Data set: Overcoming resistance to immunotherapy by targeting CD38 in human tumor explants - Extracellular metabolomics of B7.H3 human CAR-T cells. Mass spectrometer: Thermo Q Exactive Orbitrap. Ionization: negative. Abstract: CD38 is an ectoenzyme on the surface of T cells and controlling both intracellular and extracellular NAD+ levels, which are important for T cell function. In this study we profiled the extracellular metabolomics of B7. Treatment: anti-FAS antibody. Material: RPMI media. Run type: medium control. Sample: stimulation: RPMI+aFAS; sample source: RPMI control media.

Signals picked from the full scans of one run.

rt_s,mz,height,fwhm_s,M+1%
564,363.074,7.1e6,10,11
565,299.097,3.6e6,8,9
567,131.046,9.9e7,11,4
567,114.019,8.4e6,13,6
567,375.037,4.8e6,9,15
567,174.017,4.6e6,14,-
567,347.042,2.5e6,8,11
568,175.024,1.9e8,11,7
568,359.042,1.3e7,8,13
568,317.032,6.3e6,10,11
568,358.046,3.3e6,7,-
569,115.003,5.2e6,14,5
569,226.996,3.0e6,11,8
571,94.980,2.5e7,11,-
571,421.096,3.9e6,13,17
572,367.052,7.1e6,15,18
574,186.004,6.5e6,12,6
576,225.099,6.4e6,12,9
580,94.980,2.4e7,16,-
581,104.035,2.1e7,5,-
581,273.025,3.8e6,10,10
581,133.014,3.6e6,36,5
583,104.035,4.4e7,3,3
584,145.014,2.6e7,39,-
584,101.024,1.9e7,31,-
584,129.019,6.5e6,12,-
584,173.009,5.1e6,37,8
584,247.045,3.7e6,24,12
584,323.062,2.6e6,27,12
586,74.025,1.2e7,12,2
588,129.019,6.2e6,9,-
589,196.072,4.9e6,10,9
593,146.046,2.0e8,10,0
593,128.035,3.0e7,13,5
593,147.049,1.1e7,10,2
593,102.056,9.7e6,10,5
593,152.059,8.7e6,9,-
593,315.081,5.3e6,9,12
593,174.040,5.2e6,10,6
594,168.028,5.0e6,12,6
594,174.088,4.4e6,10,7
594,130.087,2.7e6,10,-
595,131.082,5.0e6,12,6
603,132.030,1.4e8,10,4
603,137.040,6.4e6,10,-
603,287.049,4.9e6,8,8
603,115.003,3.9e6,12,4
603,88.040,3.8e6,12,-
603,154.012,3.5e6,12,5
604,75.009,4.7e6,12,3
605,113.024,3.8e6,8,-
606,435.078,4.4e6,15,17
608,364.069,6.6e6,17,13
609,337.106,9.1e6,8,10
612,277.056,1.2e7,16,10
612,145.062,3.4e6,21,-
614,164.056,6.0e7,17,5
617,274.104,3.3e6,10,11
619,129.019,3.3e7,7,-
619,111.009,6.0e6,7,-
619,99.009,4.1e6,8,-
620,117.019,3.9e7,10,4
621,260.023,4.1e6,13,12
623,87.009,1.8e7,8,-
623,113.024,3.7e6,31,-
624,99.009,6.1e6,5,-
624,130.022,3.2e6,8,-
627,391.032,6.1e7,21,15
627,87.009,2.7e7,7,-
627,390.036,1.5e7,20,-
627,111.009,1.4e7,8,-
628,99.009,9.6e6,5,-
628,85.029,7.0e6,12,-
629,409.043,8.1e7,18,14
629,94.980,2.9e7,13,-
629,455.084,2.9e7,10,17
629,408.047,2.0e7,18,-
629,89.024,7.0e6,13,-
629,454.088,6.8e6,10,-
629,428.057,5.8e6,17,-
631,191.019,1.5e8,21,7
631,147.030,1.1e8,20,6
631,129.019,9.2e7,21,6
631,209.030,3.4e7,18,7
631,87.009,3.1e7,14,3
631,401.057,2.4e7,17,16
631,383.047,2.2e7,18,15
631,111.009,1.7e7,10,6
631,419.068,1.1e7,15,15
631,165.040,9.8e6,20,-
631,75.009,2.9e6,6,-
633,99.009,9.1e6,8,5
634,425.003,3.3e6,13,18
634,83.014,3.1e6,16,-
634,105.019,2.9e6,8,-
635,101.024,4.5e7,24,4
635,120.012,8.6e6,10,4
635,85.029,6.7e6,12,7
635,145.014,6.6e6,12,-
635,260.998,3.8e6,8,6
636,239.016,1.1e8,10,6
636,163.025,9.0e6,12,6
636,207.014,8.1e6,13,7
636,75.009,4.5e6,9,5
636,73.029,3.1e6,28,-
637,427.053,4.4e7,17,-
637,426.057,1.1e7,17,-
639,407.027,1.6e7,8,15
639,425.037,8.4e6,12,16
639,406.031,4.1e6,12,-
640,336.993,7.2e6,7,4
640,307.007,5.6e6,9,7
641,288.996,1.2e7,9,8
641,85.029,4.0e6,9,-
641,296.982,2.8e6,9,-
641,394.959,2.7e6,6,-
642,105.019,5.1e6,8,-
643,96.969,3.3e8,6,0
643,87.009,1.2e7,7,-
644,194.946,2.8e8,9,0
644,176.936,2.0e8,9,0
644,78.959,4.4e7,7,-
644,414.846,1.7e7,10,5
644,512.822,1.2e7,14,-
644,158.925,1.2e7,9,-
644,314.905,7.7e6,16,-
644,390.900,6.2e6,9,-
644,412.882,5.3e6,14,-
644,398.886,3.6e6,13,-
646,96.969,3.7e8,9,0
646,292.923,4.8e7,9,-
646,78.959,4.3e7,10,-
646,254.913,1.3e7,10,-
646,174.947,1.2e7,14,-
646,334.879,8.6e6,10,6
646,236.902,6.5e6,10,-
648,216.928,6.1e6,17,-
649,105.019,3.3e7,6,-
653,89.024,5.6e6,35,-
654,377.017,1.3e7,9,14
654,363.001,9.7e6,9,11
654,177.004,9.1e6,16,7
654,319.011,6.1e6,7,10
654,376.021,3.6e6,8,-
654,277.033,2.8e6,13,-
654,362.005,2.6e6,9,-
655,179.056,1.1e8,12,7
655,133.014,4.0e7,9,4
655,105.019,3.9e7,14,4
655,161.045,1.2e7,23,8
655,395.027,9.2e6,9,13
655,115.003,5.3e6,7,5
655,282.966,4.2e6,9,6
655,349.022,2.8e6,9,14
657,365.053,8.9e6,8,12
657,113.024,4.4e6,10,-
664,433.134,5.6e6,12,13
665,335.157,4.2e7,14,14
665,245.125,8.0e6,13,9
665,113.024,3.8e6,7,-
665,425.038,3.2e6,8,15
666,173.104,6.5e6,14,7
666,407.027,5.0e6,20,16
670,393.011,1.1e7,16,12
670,392.015,2.9e6,15,-
671,272.041,2.9e6,15,11
672,423.022,2.2e8,13,14
672,422.026,5.3e7,13,-
673,135.030,2.1e8,20,5
673,207.014,5.0e7,16,6
674,379.032,3.0e6,20,-
679,89.024,4.9e6,52,-
688,428.084,2.8e6,12,16
690,205.035,2.7e6,11,8
693,335.043,1.0e7,13,10
695,455.085,7.0e6,12,16
695,440.132,3.3e6,13,19
697,245.030,2.9e6,12,11
698,118.998,6.9e6,9,3
701,149.009,2.6e6,11,4
702,94.980,1.9e7,14,-
702,101.024,8.3e6,5,-
708,172.958,3.0e6,43,-
710,307.151,2.8e6,26,14
711,199.969,6.1e6,12,3
712,313.004,3.7e6,11,6
714,101.024,7.6e6,6,-
714,165.040,5.4e6,11,5
714,209.030,3.2e6,11,7
719,88.988,4.4e7,5,2
721,94.980,1.9e7,27,-
721,288.949,9.9e6,11,-
721,210.972,6.3e6,11,2
725,88.988,4.1e7,6,-
726,96.960,2.0e7,4,-
727,217.035,3.1e6,15,8
727,293.051,3.0e6,15,-
730,351.037,4.7e6,9,11
731,216.909,8.2e6,14,-
731,101.024,7.1e6,18,-
